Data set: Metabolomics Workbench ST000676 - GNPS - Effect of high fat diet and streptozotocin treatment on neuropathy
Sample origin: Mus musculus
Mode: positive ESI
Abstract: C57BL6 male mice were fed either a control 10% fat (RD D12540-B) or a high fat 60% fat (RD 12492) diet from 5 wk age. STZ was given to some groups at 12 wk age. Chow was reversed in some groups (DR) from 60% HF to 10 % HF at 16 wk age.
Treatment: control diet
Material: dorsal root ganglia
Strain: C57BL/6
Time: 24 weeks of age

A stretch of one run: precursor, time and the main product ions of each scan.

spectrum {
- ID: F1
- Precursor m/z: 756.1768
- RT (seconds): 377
# m/z (Th), int
124.9962, 66
184.0729, 999
185.0792, 62
264.2621, 95
551.4937, 77
558.5831, 35
572.4551, 36
573.4482, 40
573.4795, 103
576.5740, 63
615.5514, 120
627.5338, 126
696.4503, 111
697.4481, 135
731.5936, 40
732.5454, 81
738.5806, 61
738.6215, 223
739.5502, 101
754.5091, 223
754.5703, 72
}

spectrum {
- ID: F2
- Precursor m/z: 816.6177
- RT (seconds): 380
# m/z (Th), int
184.0736, 127
630.5474, 31
631.5602, 331
675.5339, 47
758.5683, 999
}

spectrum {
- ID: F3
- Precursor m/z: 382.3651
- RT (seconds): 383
# m/z (Th), int
100.0819, 18
282.3143, 482
284.2952, 15
312.3234, 20
322.3406, 27
340.3551, 204
382.3694, 999
}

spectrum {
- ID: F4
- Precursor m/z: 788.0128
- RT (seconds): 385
# m/z (Th), int
184.0736, 383
185.0771, 136
186.0785, 85
603.5350, 999
}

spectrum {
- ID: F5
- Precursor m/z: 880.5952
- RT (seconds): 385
# m/z (Th), int
184.0695, 34
577.5151, 273
603.5397, 14
603.5760, 22
620.5839, 18
620.6104, 75
638.6050, 222
638.6334, 22
681.6013, 19
695.4879, 17
695.5227, 31
697.5173, 88
764.6303, 16
765.6401, 16
796.5183, 44
796.5577, 29
800.6350, 48
800.6613, 73
800.6848, 20
820.5179, 17
821.5013, 15
821.5349, 23
822.5988, 178
844.5594, 26
862.5490, 28
863.4440, 43
863.5331, 13
880.5933, 999
}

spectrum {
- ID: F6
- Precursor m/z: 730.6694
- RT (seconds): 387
# m/z (Th), int
184.0723, 83
308.2957, 38
340.3929, 999
730.6704, 231
}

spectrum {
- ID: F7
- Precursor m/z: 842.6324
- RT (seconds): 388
# m/z (Th), int
184.0729, 120
657.5693, 135
701.5422, 49
784.5836, 999
842.6211, 331
}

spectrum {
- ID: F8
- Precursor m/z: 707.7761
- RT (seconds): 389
# m/z (Th), int
184.0734, 502
185.0765, 64
340.3929, 999
707.7852, 99
}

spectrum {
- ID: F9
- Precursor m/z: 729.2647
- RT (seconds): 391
# m/z (Th), int
184.0739, 459
264.2688, 234
265.2716, 55
265.2867, 36
266.2680, 55
266.2853, 36
283.2858, 38
285.2991, 76
339.2909, 175
340.2936, 41
390.2777, 155
391.2729, 33
536.5445, 52
547.5286, 39
548.5364, 353
549.4837, 249
549.5078, 52
549.5406, 844
566.5401, 475
567.5524, 999
}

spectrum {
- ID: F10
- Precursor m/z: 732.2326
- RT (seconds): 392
# m/z (Th), int
124.9998, 57
184.0729, 999
185.0755, 239
714.5977, 68
730.2714, 31
}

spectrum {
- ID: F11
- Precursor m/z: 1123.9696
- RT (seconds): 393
# m/z (Th), int
184.0702, 46
697.4715, 31
752.0743, 36
752.5846, 32
756.5482, 192
757.5367, 67
757.5684, 75
783.5640, 60
784.5807, 999
1123.9780, 106
}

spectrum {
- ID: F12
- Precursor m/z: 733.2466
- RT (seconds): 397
# m/z (Th), int
184.0732, 999
185.0767, 231
186.0762, 63
591.5256, 35
592.5289, 62
}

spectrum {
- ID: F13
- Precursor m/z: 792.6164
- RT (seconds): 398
# m/z (Th), int
184.0730, 915
365.3047, 44
526.3275, 34
605.5521, 128
606.5540, 187
607.5549, 999
651.5333, 820
734.5666, 454
}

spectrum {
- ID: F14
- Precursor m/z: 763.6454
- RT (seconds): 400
# m/z (Th), int
124.9997, 31
184.0728, 999
185.0760, 511
186.0776, 386
187.0800, 58
761.1511, 62
}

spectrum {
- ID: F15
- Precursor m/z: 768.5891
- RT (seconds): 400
# m/z (Th), int
184.0727, 143
627.5323, 532
760.5878, 42
768.5797, 999
}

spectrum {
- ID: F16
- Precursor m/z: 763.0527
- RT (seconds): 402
# m/z (Th), int
124.9999, 47
184.0729, 999
185.0758, 331
186.0771, 145
}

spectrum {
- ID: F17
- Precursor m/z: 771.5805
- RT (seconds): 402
# m/z (Th), int
184.0718, 164
262.2535, 87
263.2557, 59
561.5446, 43
572.5383, 46
573.5392, 275
590.5498, 63
591.5484, 307
599.5003, 37
609.5646, 36
630.5443, 45
723.4903, 55
753.6050, 999
760.5812, 440
}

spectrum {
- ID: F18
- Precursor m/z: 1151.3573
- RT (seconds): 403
# m/z (Th), int
184.0731, 71
599.4962, 51
723.4937, 81
760.5837, 822
761.5873, 130
782.5696, 999
783.5752, 37
1151.3568, 440
}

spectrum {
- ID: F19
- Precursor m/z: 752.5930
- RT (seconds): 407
# m/z (Th), int
203.1777, 35
262.2522, 44
361.2724, 354
362.2765, 645
363.2794, 399
390.2754, 306
391.2787, 430
392.2809, 242
485.2833, 64
486.2884, 50
572.5403, 84
590.5517, 34
609.5206, 31
610.5242, 83
611.5348, 999
734.5371, 65
750.1493, 32
}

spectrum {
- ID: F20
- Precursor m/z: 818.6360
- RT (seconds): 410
# m/z (Th), int
184.0731, 135
633.5774, 40
677.5505, 298
760.5852, 999
}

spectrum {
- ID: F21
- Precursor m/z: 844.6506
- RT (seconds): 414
# m/z (Th), int
184.0733, 118
659.5967, 427
703.5660, 369
786.6009, 999
}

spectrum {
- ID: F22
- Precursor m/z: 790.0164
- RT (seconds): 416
# m/z (Th), int
184.0731, 289
185.0757, 100
186.0766, 80
604.5432, 44
605.5483, 999
610.5740, 58
649.5222, 46
772.6277, 40
}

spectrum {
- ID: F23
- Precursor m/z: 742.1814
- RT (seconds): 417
# m/z (Th), int
145.1079, 43
184.0763, 54
264.2686, 95
265.2677, 52
269.2270, 39
278.2840, 94
287.2350, 90
341.3069, 125
364.2815, 38
537.5342, 108
544.5466, 43
546.5528, 37
550.5553, 232
559.5108, 79
561.5272, 38
562.5546, 366
568.5714, 95
579.5348, 38
580.5529, 58
601.5165, 999
601.5516, 98
603.5342, 173
627.5285, 556
627.5536, 132
683.4964, 592
683.5340, 52
724.6107, 712
725.5167, 140
}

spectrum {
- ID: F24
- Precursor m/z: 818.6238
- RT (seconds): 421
# m/z (Th), int
184.0735, 136
633.5800, 999
677.5475, 236
760.5845, 358
}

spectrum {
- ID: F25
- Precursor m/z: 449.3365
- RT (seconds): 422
# m/z (Th), int
59.0636, 513
449.3365, 999
}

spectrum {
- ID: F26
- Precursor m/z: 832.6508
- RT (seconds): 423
# m/z (Th), int
184.0737, 146
774.6015, 999
}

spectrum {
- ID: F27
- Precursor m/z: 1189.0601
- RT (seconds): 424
# m/z (Th), int
289.1519, 74
402.2371, 31
588.3102, 40
614.3303, 62
831.0289, 47
937.1055, 73
993.6433, 78
1014.5511, 38
1050.1846, 86
1087.3340, 88
1087.6655, 60
1087.7008, 33
1120.3552, 225
1120.6893, 322
1124.2213, 63
1139.7096, 47
1173.2581, 88
1173.7671, 58
1177.7106, 86
1178.0453, 85
1183.3785, 878
1183.7173, 999
1184.0463, 46
1189.0503, 44
}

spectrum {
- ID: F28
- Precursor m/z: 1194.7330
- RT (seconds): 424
# m/z (Th), int
259.1721, 35
289.1487, 75
614.3483, 36
937.0913, 36
994.1536, 55
1050.6902, 38
1087.6735, 101
1120.3569, 154
1120.6971, 412
1123.7472, 47
1139.4070, 30
1139.6881, 43
1173.2452, 49
1173.2806, 30
1173.7373, 36
1177.7045, 89
1178.0416, 70
1179.9580, 34
1183.3833, 690
1183.7190, 999
1184.0532, 52
1189.0541, 62
1189.1046, 35
1189.3961, 99
}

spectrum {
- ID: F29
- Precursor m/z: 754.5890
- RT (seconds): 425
# m/z (Th), int
262.2529, 42
264.2695, 103
280.2734, 35
364.2613, 318
365.2640, 401
366.2674, 184
389.3057, 514
390.3089, 999
391.3119, 738
513.3193, 49
514.3171, 61
574.5563, 273
592.5679, 75
611.5373, 38
612.5487, 53
613.5479, 606
736.6047, 187
}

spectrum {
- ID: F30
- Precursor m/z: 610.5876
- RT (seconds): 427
# m/z (Th), int
59.0640, 188
252.2707, 17
264.2692, 92
282.2810, 11
311.2588, 11
312.2634, 16
313.2618, 7
338.2773, 16
339.2779, 11
516.5270, 7
534.5260, 54
552.5489, 12
562.5412, 7
562.5673, 16
574.5549, 55
575.4949, 44
592.5649, 214
593.5026, 10
608.6223, 9
610.5882, 999
}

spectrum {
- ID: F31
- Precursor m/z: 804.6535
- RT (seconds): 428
# m/z (Th), int
184.0734, 147
703.5438, 45
746.6058, 999
804.6583, 237
}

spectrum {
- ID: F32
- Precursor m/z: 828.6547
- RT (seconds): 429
# m/z (Th), int
184.0739, 138
264.2712, 40
630.6162, 76
648.6268, 155
770.6030, 999
810.6791, 251
828.6607, 702
}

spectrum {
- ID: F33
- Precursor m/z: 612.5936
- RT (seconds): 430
# m/z (Th), int
59.0634, 52
252.2714, 34
253.2734, 51
264.2678, 189
265.2716, 270
266.2734, 149
283.2788, 54
313.2780, 92
339.2885, 215
564.5639, 101
576.5686, 290
577.5140, 263
577.5454, 42
592.5569, 69
594.5739, 999
595.5138, 33
595.5357, 65
612.5874, 757
}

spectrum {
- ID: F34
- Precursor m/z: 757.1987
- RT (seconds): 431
# m/z (Th), int
184.0775, 62
264.2646, 556
265.2704, 606
266.2756, 173
329.3268, 50
563.5710, 79
564.5428, 51
564.5856, 51
565.5734, 57
574.5603, 114
575.5555, 526
576.5649, 999
577.5618, 533
577.5878, 156
578.5721, 52
578.5841, 57
579.5701, 52
587.5404, 104
588.5427, 506
593.5584, 172
593.5734, 81
594.5680, 378
595.5800, 437
614.5704, 53
615.5675, 284
615.5931, 59
616.5647, 222
755.2321, 92
}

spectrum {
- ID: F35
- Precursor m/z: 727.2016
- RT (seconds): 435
# m/z (Th), int
265.2600, 42
305.2801, 45
337.2680, 79
339.2902, 999
340.3000, 129
388.2679, 30
390.2786, 734
391.2944, 41
444.2871, 341
444.3068, 108
462.2934, 292
586.5193, 41
586.5302, 62
587.5472, 769
629.5784, 52
710.5473, 105
710.5731, 41
}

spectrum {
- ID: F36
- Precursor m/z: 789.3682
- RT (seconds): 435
# m/z (Th), int
125.0008, 69
184.0738, 999
185.0762, 382
525.3738, 30
787.0983, 139
}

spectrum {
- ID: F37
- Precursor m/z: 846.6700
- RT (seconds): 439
# m/z (Th), int
184.0731, 103
788.6138, 999
846.6619, 261
}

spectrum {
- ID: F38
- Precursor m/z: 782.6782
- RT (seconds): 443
# m/z (Th), int
264.2686, 241
282.2789, 31
584.5748, 161
586.5890, 31
602.5856, 514
620.5959, 78
764.6370, 999
}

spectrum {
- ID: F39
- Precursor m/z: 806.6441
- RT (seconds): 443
# m/z (Th), int
184.0740, 923
185.0770, 110
262.2547, 179
264.2680, 255
390.2766, 54
391.2795, 73
415.3210, 67
416.3248, 129
417.3258, 85
606.5530, 42
607.5561, 40
614.5884, 126
626.5870, 999
628.6022, 147
644.5983, 338
665.5826, 214
748.5930, 45
788.6485, 46
}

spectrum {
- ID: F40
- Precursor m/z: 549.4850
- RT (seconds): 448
# m/z (Th), int
71.0888, 7
121.1041, 13
135.1198, 14
219.2171, 6
236.2438, 24
239.2391, 15
252.2713, 28
253.2787, 19
264.2693, 183
265.2737, 139
282.2815, 40
283.2698, 9
283.2890, 32
519.5302, 9
530.5211, 7
531.5052, 7
531.5342, 34
531.5510, 17
549.4862, 999
}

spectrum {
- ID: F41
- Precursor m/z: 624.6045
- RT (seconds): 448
# m/z (Th), int
59.0634, 66
250.2509, 21
252.2675, 36
264.2694, 124
282.2789, 43
353.2653, 46
519.4401, 19
548.5635, 17
576.5706, 83
588.5641, 119
606.5826, 554
607.5658, 24
624.6105, 999
}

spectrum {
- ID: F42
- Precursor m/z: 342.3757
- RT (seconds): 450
# m/z (Th), int
282.3179, 58
301.1384, 466
310.3478, 110
342.3741, 999
}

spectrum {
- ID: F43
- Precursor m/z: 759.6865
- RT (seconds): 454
# m/z (Th), int
184.0738, 241
284.2949, 38
578.5848, 130
579.5897, 650
596.5986, 194
597.5999, 999
}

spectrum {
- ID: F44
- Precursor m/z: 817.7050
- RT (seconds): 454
# m/z (Th), int
184.0735, 191
185.0763, 68
186.0784, 64
620.5962, 411
632.5736, 107
638.6063, 999
800.6561, 861
}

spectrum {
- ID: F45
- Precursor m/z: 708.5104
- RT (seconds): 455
# m/z (Th), int
439.2005, 42
495.2598, 187
551.3262, 206
607.3871, 316
663.4517, 620
708.5102, 999
}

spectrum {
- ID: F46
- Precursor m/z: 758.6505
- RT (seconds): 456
# m/z (Th), int
184.0739, 61
284.2928, 49
578.5862, 663
596.5971, 999
740.6298, 44
758.6440, 672
}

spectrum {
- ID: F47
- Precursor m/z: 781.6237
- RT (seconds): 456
# m/z (Th), int
294.3145, 38
295.3195, 33
307.2990, 44
308.3028, 38
389.3047, 867
390.3082, 999
391.3202, 41
392.2927, 547
393.2957, 429
417.3358, 33
418.3375, 52
512.3126, 61
513.3160, 97
639.5684, 47
640.5730, 626
763.5806, 83
}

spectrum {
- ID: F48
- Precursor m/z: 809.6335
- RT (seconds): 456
# m/z (Th), int
262.2523, 82
263.2555, 46
264.2677, 80
265.2716, 47
611.5928, 131
628.5988, 75
629.6055, 409
647.6170, 53
791.6577, 999
}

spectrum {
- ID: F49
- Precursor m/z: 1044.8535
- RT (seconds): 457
# m/z (Th), int
381.4319, 44
382.4012, 999
1044.8512, 532
}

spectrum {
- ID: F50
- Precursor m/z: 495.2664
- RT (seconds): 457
# m/z (Th), int
327.0772, 180
383.1376, 210
439.1995, 320
493.7280, 10
495.2643, 999
}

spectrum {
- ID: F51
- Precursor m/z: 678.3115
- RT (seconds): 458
# m/z (Th), int
89.0651, 109
133.0831, 66
563.5455, 751
580.5462, 451
661.4495, 999
}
